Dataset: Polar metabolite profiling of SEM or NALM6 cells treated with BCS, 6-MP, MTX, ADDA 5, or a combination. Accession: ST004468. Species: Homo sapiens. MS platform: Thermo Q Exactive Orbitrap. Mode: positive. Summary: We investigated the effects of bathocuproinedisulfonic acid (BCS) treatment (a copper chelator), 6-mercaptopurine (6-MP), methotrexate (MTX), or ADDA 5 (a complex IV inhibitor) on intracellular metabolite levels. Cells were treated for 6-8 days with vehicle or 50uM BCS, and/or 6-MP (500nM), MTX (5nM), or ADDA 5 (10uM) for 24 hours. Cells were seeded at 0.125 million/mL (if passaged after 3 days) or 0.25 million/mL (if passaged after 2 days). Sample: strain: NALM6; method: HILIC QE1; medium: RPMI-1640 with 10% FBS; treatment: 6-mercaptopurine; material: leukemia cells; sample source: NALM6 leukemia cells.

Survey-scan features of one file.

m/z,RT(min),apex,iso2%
123.079,6.29,1.0e6,-
263.075,6.32,1.4e7,-
192.108,6.32,9.2e6,-
182.081,6.32,5.3e6,-
192.086,6.32,4.0e6,-
156.029,6.32,2.7e6,-
222.097,6.32,2.1e6,-
184.108,6.32,1.8e6,-
136.075,6.32,1.7e6,-
165.054,6.32,1.5e6,-
362.085,6.32,1.3e6,-
250.092,6.34,5.8e6,-
191.102,6.34,2.0e6,-
232.081,6.37,1.3e7,-
433.090,6.37,5.3e6,-
259.092,6.37,1.9e6,-
100.063,6.37,1.8e6,-
214.070,6.37,1.7e6,-
292.102,6.37,1.6e6,-
124.082,6.37,1.2e6,-
116.070,6.45,1.1e7,-
189.087,6.45,8.7e6,-
249.107,6.45,7.5e6,-
162.112,6.45,5.8e6,-
261.107,6.45,3.9e6,-
171.076,6.45,2.9e6,-
202.071,6.45,2.0e6,-
184.060,6.45,1.1e6,-
166.097,6.48,4.6e6,-
329.061,6.48,4.1e6,-
234.097,6.48,1.9e6,-
125.084,6.51,1.6e6,-
351.043,6.51,1.3e6,-
124.091,6.51,1.2e6,-
166.053,6.59,5.8e6,-
230.027,6.59,1.7e6,-
172.067,6.61,2.4e6,-
141.065,6.61,1.8e6,-
322.076,6.61,1.5e6,-
243.097,6.61,1.2e6,-
278.086,6.64,2.2e6,-
203.066,6.77,5.0e7,1
185.055,6.77,2.4e7,-
167.045,6.77,1.1e7,-
137.034,6.77,8.2e6,-
247.057,6.77,2.7e6,-
266.086,6.77,1.3e6,-
225.048,6.77,1.3e6,-
192.050,6.80,8.6e6,-
155.045,6.80,5.8e6,-
216.086,6.80,3.0e6,-
323.012,6.80,2.8e6,9
248.076,6.80,2.7e6,-
162.076,6.80,2.0e6,-
178.071,6.80,1.2e6,-
358.124,6.80,1.2e6,-
121.039,6.80,1.2e6,-
319.005,6.80,1.1e6,-
187.071,6.85,1.6e6,-
173.055,6.85,1.5e6,-
124.087,6.91,2.2e8,-
125.084,6.91,2.1e6,-
217.081,6.96,2.5e6,-
172.060,6.96,1.3e6,-
377.118,6.96,1.2e6,-
271.092,6.99,1.1e6,-
359.071,7.01,2.0e6,-
191.066,7.01,1.3e6,-
202.034,7.01,1.0e6,-
253.104,7.12,1.7e6,-
304.066,7.15,1.2e6,-
124.082,7.26,1.1e6,-
165.087,7.28,1.1e7,-
231.097,7.36,2.2e6,-
219.097,7.39,8.7e6,-
118.086,7.39,5.0e6,-
296.131,7.39,2.2e6,-
201.087,7.39,1.8e6,-
238.092,7.39,1.4e6,-
194.066,7.39,1.2e6,-
206.102,7.39,1.1e6,-
412.117,7.47,3.1e6,-
125.084,7.47,1.3e6,-
124.082,7.47,1.1e6,-
294.081,7.50,1.1e6,-
441.162,7.52,1.5e7,3
86.060,7.52,3.0e6,-
293.097,7.52,1.6e6,-
122.096,7.52,1.0e6,-
132.076,7.55,1.9e8,-
132.066,7.55,8.7e7,1
233.076,7.55,1.6e7,-
120.065,7.55,1.5e7,-
212.095,7.55,4.8e6,6
125.076,7.55,4.3e6,-
715.063,7.55,3.6e6,-
711.069,7.55,3.6e6,-
258.098,7.55,2.4e6,-
258.095,7.55,2.3e6,-
338.050,7.55,2.3e6,-
114.055,7.55,1.9e6,-
174.039,7.55,1.6e6,-
340.047,7.55,1.6e6,-
280.091,7.55,1.4e6,-
74.060,7.55,1.3e6,-
258.091,7.55,1.2e6,-
336.052,7.55,1.2e6,-
446.053,7.55,1.1e6,-
258.109,7.60,3.8e8,1
215.066,7.60,4.6e6,-
184.073,7.60,3.5e6,-
296.097,7.60,2.0e6,-
709.072,7.60,1.9e6,-
319.063,7.60,1.8e6,-
259.107,7.60,1.3e6,-
177.043,7.60,1.1e6,-
124.999,7.60,1.0e6,-
203.066,7.63,4.8e7,1
185.055,7.63,1.2e7,-
713.066,7.63,4.0e6,-
167.045,7.63,3.4e6,-
114.066,7.63,2.4e6,-
717.060,7.63,2.1e6,-
133.073,7.63,2.1e6,-
132.082,7.63,1.3e6,-
305.097,7.63,9.7e5,-
104.107,7.66,3.7e6,-
225.048,7.66,1.3e6,-
132.072,7.66,1.1e6,-
158.154,7.66,1.1e6,-
111.091,7.66,9.7e5,-
90.055,7.68,6.5e6,-
74.096,7.68,1.6e6,-
166.071,7.68,1.1e6,-
94.062,7.71,1.2e6,-
345.056,7.79,6.1e6,-
170.057,7.79,3.5e6,-
367.038,7.79,1.5e6,-
125.090,7.85,1.4e7,-
98.071,7.85,9.5e6,-
99.079,7.85,2.4e6,-
125.084,7.85,2.2e6,-
124.082,7.85,1.6e6,-
100.063,7.85,1.4e6,-
348.070,7.87,1.6e6,-
104.107,7.90,1.2e7,-
118.086,7.90,4.6e6,-
664.115,7.93,9.3e6,6
146.092,7.93,2.9e6,-
136.062,7.93,1.1e6,-
169.058,7.93,1.1e6,-
125.084,8.01,1.6e6,-
131.053,8.06,5.8e6,-
147.071,8.06,1.5e6,-
147.082,8.06,1.1e6,-
147.076,8.09,2.4e8,1
130.050,8.09,1.2e8,-
126.022,8.09,1.9e7,4
249.107,8.09,1.0e7,1
84.044,8.09,1.0e7,-
171.076,8.09,5.0e6,-
101.071,8.09,4.0e6,-
247.092,8.09,2.4e6,-
123.055,8.09,2.0e6,-
120.065,8.09,1.9e6,-
148.073,8.09,1.9e6,-
124.082,8.09,1.2e6,-
351.055,8.11,1.4e6,-
373.037,8.11,1.3e6,-
125.090,8.17,1.0e7,-
124.082,8.17,1.1e6,-
130.050,8.22,8.3e7,-
104.107,8.22,6.8e6,-
268.102,8.22,5.3e6,-
368.082,8.25,7.6e6,2
233.076,8.25,6.2e6,-
333.085,8.25,4.3e6,-
361.056,8.25,2.4e6,-
250.092,8.25,2.2e6,-
209.076,8.25,1.5e6,-
361.182,8.25,1.1e6,-
293.097,8.25,1.0e6,-
206.065,8.25,9.7e5,-
383.038,8.27,1.7e6,-
263.087,8.30,3.2e7,1
245.076,8.30,3.4e6,-
329.061,8.30,2.3e6,-
192.050,8.30,1.1e6,-
133.060,8.33,3.3e7,-
177.039,8.33,4.4e6,10
87.055,8.33,3.0e6,-
191.066,8.33,2.1e6,-
218.065,8.33,2.0e6,-
116.034,8.33,1.9e6,-
294.081,8.33,1.6e6,-
104.070,8.33,1.3e6,-
322.076,8.33,1.1e6,-
202.071,8.33,1.1e6,-
148.065,8.44,1.2e6,-
148.060,8.46,3.6e8,1
